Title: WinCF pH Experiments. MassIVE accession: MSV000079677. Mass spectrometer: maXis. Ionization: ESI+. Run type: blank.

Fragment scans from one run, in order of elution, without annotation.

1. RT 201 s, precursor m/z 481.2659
top [70-100%] at m/z 481.2608.
mid [10-30%] at m/z 322.2191 342.0770 353.2254 456.2401 459.7539.
low [0-10%] at m/z 163.0063 179.0921 211.9595 214.9684 228.9059 248.2516 254.9898 316.0826 327.0829 327.1620 343.0373 343.1882 344.9766 356.8774 386.1674 389.8716 394.8170 408.2601 435.1370 459.7880.

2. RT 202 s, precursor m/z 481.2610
top [70-100%] at m/z 481.2635.
mid [10-30%] at m/z 116.0872 131.0058 180.9911 187.9538 265.1416 275.8646 299.7903 340.8610 468.2360.
low [0-10%] at m/z 93.0678 110.0759 113.0743 164.9281 265.0412 275.2376 285.1731 286.1475 297.1596 300.9444 314.1312 339.2884 359.9066 364.0289 376.9880 405.2211 414.7966 477.8295.

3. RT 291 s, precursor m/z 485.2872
top [70-100%] at m/z 412.2872.
high [30-70%] at m/z 89.1122 146.0607 209.1326 278.1846 322.0902 337.2475 337.3248 368.6857 413.2925 421.2217 430.2964 449.3070 466.3322.
mid [10-30%] at m/z 159.0760 169.9332 188.0682 197.1383 214.1063 223.1439 224.0266 226.1082 237.1867 245.0793 367.1640 370.1337 436.2112 443.2014.

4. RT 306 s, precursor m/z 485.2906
top [70-100%] at m/z 412.2849.
high [30-70%] at m/z 337.2513 413.2874 430.2948.
mid [10-30%] at m/z 227.1451 319.2435 338.2575 448.3080.
low [0-10%] at m/z 121.0982 158.0814 201.1298 224.1633 228.1459 237.1686 243.1783 293.2271 295.2443 304.1932 320.2512 382.7173 413.1781 414.2923 414.3595 431.2986 449.3147 466.3169 467.3134 470.2906.

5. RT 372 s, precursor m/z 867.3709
top [70-100%] at m/z 453.1680.
high [30-70%] at m/z 454.1717.
mid [10-30%] at m/z 129.0993 168.0497 180.9351 221.1147 255.1486 267.1524 270.0029 273.1740 337.2778 345.1687 351.1700 358.3134 411.7540 432.0576 437.1937 438.1892 455.1700 458.1060 459.1618 531.0059 602.2455 603.5195 689.2514 767.5674 809.6595 856.8679.

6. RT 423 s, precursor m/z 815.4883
top [70-100%] at m/z 184.0750.
mid [10-30%] at m/z 126.0593 185.0789 186.0770 196.0628 204.0860 208.0021 282.1770 303.1385 339.2861 366.1400 375.2151 443.1519 462.3024 570.7741 617.3547 629.5719 630.5475 630.6158 631.6346 633.4009 672.6239 708.4160 733.5171 804.4532 810.8651 811.6728 813.6868.

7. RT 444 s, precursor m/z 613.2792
top [70-100%] at m/z 335.1262.
high [30-70%] at m/z 301.1448 336.1306.
mid [10-30%] at m/z 302.1442 329.2066 333.2305 335.2227 335.2539 355.2310.
low [0-10%] at m/z 133.0823 140.0649 149.1280 162.8111 164.9742 205.0880 215.0647 258.2859 331.2289 333.2052 336.0774 337.1027 337.2013 371.2366 375.9818 390.9835 502.5044 520.2780 596.5567.

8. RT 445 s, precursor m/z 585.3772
top [70-100%] at m/z 307.2249.
high [30-70%] at m/z 301.1424.
mid [10-30%] at m/z 305.2118 307.1891 308.2299 309.1987.
low [0-10%] at m/z 121.0571 121.1030 174.1260 181.0877 193.0794 196.0879 221.1593 232.1628 256.1468 258.2764 274.0916 293.1780 302.1465 303.1496 306.2198 306.8218 311.2563 315.1895 316.1749 329.2078 349.1542 582.3250.

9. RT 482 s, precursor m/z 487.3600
top [70-100%] at m/z 487.3601.
mid [10-30%] at m/z 100.0520 118.0878 139.1207 269.1935 316.1465 439.6897.
low [0-10%] at m/z 111.1255 154.0472 155.0777 171.0418 181.1090 202.1270 222.1417 226.0787 258.1389 310.1699 314.1350 321.1283 335.2548 414.3114 421.3326 426.3417 429.2155 443.1770 449.7545 459.3494 469.2867.

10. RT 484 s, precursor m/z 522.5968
top [70-100%] at m/z 522.6010.
mid [10-30%] at m/z 98.0755 118.0899 119.0337 131.0878 132.0341 135.0040 148.0424 163.1512 209.1100 223.0047 225.1531 226.0309 270.3199 291.0206 307.2431 315.2000 319.2573 325.2522 337.2669 413.9756 425.2219 452.1607.
low [0-10%] at m/z 184.9925 193.0516 223.1264 490.5363 520.3596.

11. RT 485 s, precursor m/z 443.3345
top [70-100%] at m/z 443.3371.
mid [10-30%] at m/z 85.0648 86.1094 90.0512 95.0850 103.0427 121.1051 133.1098 146.0778 148.0860 166.0483 170.9977 173.0992 175.1478 183.1021 189.1113 192.1275 194.0860 203.1596 219.2065 235.2258 237.1871 316.0935 329.2005 343.3174 345.1910 364.2949 387.2545.

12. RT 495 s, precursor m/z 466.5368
top [70-100%] at m/z 466.5358.
mid [10-30%] at m/z 107.0480 134.0725 149.0309 154.0818 164.9232 175.1084 203.0519 203.1029 207.0369 224.0642 238.1465 243.2472 254.2953 280.1139 305.2352 367.0736 388.2409 449.4005 464.5190.
low [0-10%] at m/z 54.9023 93.0698 161.1313 202.1226 300.0695 301.0758 335.2367 343.2437.

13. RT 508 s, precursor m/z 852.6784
top [70-100%] at m/z 184.0770 850.6754.
high [30-70%] at m/z 177.0285 204.0919 230.1437 267.9946 305.9796 366.1417 367.1453 375.1033 387.2856 403.3110 415.2830 465.3032 483.1808 486.9239 501.2929 565.1743 570.2849 601.5190 604.5553 629.6093 632.6255 660.0605 777.3907 813.6692 817.2056 849.6470.

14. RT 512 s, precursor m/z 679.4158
top [70-100%] at m/z 679.4172.
mid [10-30%] at m/z 265.2714 282.2906 284.8882 324.1974 336.1746 349.2739 351.2491 369.2706 370.9226 393.2587 417.1202 436.2535 457.8766 458.2850 504.3331 601.2122 603.1097 677.4821.
low [0-10%] at m/z 138.0537 164.9308 211.1039 247.1786 302.2531 303.2354 326.2425 362.1725 374.1339.

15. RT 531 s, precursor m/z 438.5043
top [70-100%] at m/z 438.5030.
mid [10-30%] at m/z 85.1014 97.0642 107.0479 109.0668 126.9805 127.0746 133.1024 139.1136 149.1328 161.1286 167.1566 184.8954 186.2247 201.9627 205.1932 209.1214 225.1858 233.1358 256.1211 279.2327 284.2107 289.1651 302.0940 321.2813 358.2231 399.2374 436.2408.

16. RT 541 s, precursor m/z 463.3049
top [70-100%] at m/z 242.2803 461.3268.
high [30-70%] at m/z 72.0721 121.1050 133.1005 173.1016 190.1321 205.0222 206.8536 214.2606 221.2210 225.0813 232.1321 239.0488 242.2465 249.1825 250.1436 286.1071 321.3453 334.3197 340.3621 351.1772 415.2745 444.2469 459.1785 461.1400 461.3640 463.3040.

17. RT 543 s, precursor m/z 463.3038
top [70-100%] at m/z 463.3021.
high [30-70%] at m/z 95.0866 99.0444 111.0773 113.0596 135.1195 177.1555 199.0803 203.1028 230.1347 239.1473 240.0489 242.2437 245.0735 248.1702 270.3173 278.1372 289.2294 331.2920 333.1652 345.2906 351.1818 405.3415 416.3896 417.2540 417.3027 447.4135 461.3568.

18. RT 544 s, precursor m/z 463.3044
top [70-100%] at m/z 463.3020.
high [30-70%] at m/z 351.1795 461.3420.
mid [10-30%] at m/z 117.0510 123.1160 124.0883 135.1178 140.0648 153.1331 173.1357 181.1259 186.8301 204.1381 208.0649 211.1760 217.1247 220.0726 239.1565 242.2470 250.1542 296.1533 349.3099 375.1495 376.2399 390.3076 403.2311 416.3165 461.2838.

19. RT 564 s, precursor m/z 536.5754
top [70-100%] at m/z 536.5761.
mid [10-30%] at m/z 116.0681 125.0770 149.0609 151.1521 176.1172 184.0717 202.1295 204.1394 208.1338 211.0577 227.8966 248.1264 251.2329 256.2620 264.2719 268.3072 269.0729 282.2838 315.6660 322.2443 393.3099 415.3479 423.2180 488.3594 491.3335 519.5346 534.4103.

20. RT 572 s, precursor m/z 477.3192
top [70-100%] at m/z 477.3141.
high [30-70%] at m/z 83.0455 85.1015 99.0207 101.0686 119.0857 135.0894 137.0628 149.0212 159.1239 171.0678 200.0717 211.1010 228.2629 245.1451 254.2889 284.3047 303.3046 313.1915 317.2077 329.1969 339.2924 365.1034 366.1981 389.3540 410.3033 475.3362 475.4971.

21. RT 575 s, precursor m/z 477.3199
top [70-100%] at m/z 153.0580 477.3195.
high [30-70%] at m/z 118.0814 124.0853 137.1374 149.1257 152.1044 155.0729 167.0464 167.0977 177.0895 179.0737 193.1319 201.2461 203.1172 230.2525 242.1820 263.1197 273.1612 293.9445 299.3126 336.8804 378.3060 430.3162 438.4613 440.3739 469.4722 475.4391.

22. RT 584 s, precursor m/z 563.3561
top [70-100%] at m/z 563.3565.
high [30-70%] at m/z 179.0703 197.0822 391.2086 560.3931 561.3983.
mid [10-30%] at m/z 133.0639 151.0763 336.1379 339.0984 392.2126 448.2678 449.2766 451.2359 503.3372.
low [0-10%] at m/z 50.9477 139.0622 180.0721 190.1283 236.1275 239.0910 256.1722 258.1213 337.1173 388.2514 389.2462 452.2444 504.3304.

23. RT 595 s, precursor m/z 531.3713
top [70-100%] at m/z 361.1959.
high [30-70%] at m/z 305.1380 417.2536.
mid [10-30%] at m/z 48.0197 120.0900 124.0830 151.1105 164.1036 193.1511 195.1398 232.1990 263.1753 268.2583 268.3170 307.2327 346.1963 362.1945 418.1560 418.2587 431.4010 473.3196 474.3156 529.4706 529.5428.
low [0-10%] at m/z 150.0227 269.3077 488.4781 528.5458.

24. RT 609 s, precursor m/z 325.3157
top [70-100%] at m/z 284.2951.
mid [10-30%] at m/z 84.0828 95.0828 123.1129 266.2831 285.3007 286.3081.
low [0-10%] at m/z 91.0520 93.0680 97.0996 98.0975 107.0913 110.0949 146.1043 147.1128 149.1014 165.1301 184.1150 191.0903 195.1149 201.0430 214.2465 237.1842 241.1128 267.2274 282.3074 284.1005 298.3058.

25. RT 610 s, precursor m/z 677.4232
top [70-100%] at m/z 677.4235.
mid [10-30%] at m/z 149.0236 191.0819 215.0764 221.0971 253.0694 261.0745 279.0883 280.0890 280.1571 565.3013 617.4024 675.4673.
low [0-10%] at m/z 173.0704 181.0500 191.0599 205.0880 235.0963 255.0821 297.0938 298.0962 328.1806 421.2552 454.4885 482.5301 545.3893 546.8990 649.6430.

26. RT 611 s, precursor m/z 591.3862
top [70-100%] at m/z 591.3873.
mid [10-30%] at m/z 133.0914 135.0825 145.1399 149.0648 211.0569 214.0810 237.1534 269.2326 271.2423 284.2946 287.2348 294.2884 317.2147 337.1756 421.2651 477.4475 479.2633 480.2668 499.4698 532.1608 538.7016.
low [0-10%] at m/z 89.0579 139.0809 237.2207 295.1143 379.2147 533.3870.

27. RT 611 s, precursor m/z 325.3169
top [70-100%] at m/z 284.2960.
mid [10-30%] at m/z 98.0951 266.2837 285.2971.
low [0-10%] at m/z 46.9771 84.0849 87.0416 94.0813 95.0846 98.0617 109.0979 111.0954 121.1029 133.1075 135.0986 153.1307 155.0876 158.0700 170.1953 173.0991 185.1358 194.1912 208.2112 219.0564 235.1677 279.2228 286.3117 287.1978.

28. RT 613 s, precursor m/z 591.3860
top [70-100%] at m/z 591.3890.
high [30-70%] at m/z 213.0744.
mid [10-30%] at m/z 120.9191 124.0859 138.0651 152.0403 165.8765 167.0723 171.1378 195.0680 196.0736 208.1077 214.0813 230.0771 253.1044 265.1221 265.1674 268.2938 368.1288 418.2408 419.2537 427.1686 467.1912 479.2655 505.3730 531.3718 532.3666 538.5856.

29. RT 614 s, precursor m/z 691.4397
top [70-100%] at m/z 691.4368.
high [30-70%] at m/z 233.0793 269.1033.
mid [10-30%] at m/z 97.0994 101.0726 166.0712 184.0759 201.0737 205.0869 234.0807 251.0947 251.1350 292.3205 308.1599 325.1631 611.4611 631.4147 632.4517 668.9763 688.4642 689.4807.
low [0-10%] at m/z 85.0977 159.0787 187.0801 293.0959 350.2875 551.5306 620.6232.

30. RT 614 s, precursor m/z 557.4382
top [70-100%] at m/z 557.4398.
mid [10-30%] at m/z 110.0718 121.1006 124.0873 135.1171 156.1712 198.2257 218.1040 226.2160 230.2461 246.1606 254.2760 255.1421 264.1586 268.0888 270.2775 298.3087 312.2983 313.2299 438.4625 444.7137 499.2474 501.3727 515.2657 521.2936 554.5536 555.4641 555.5574.
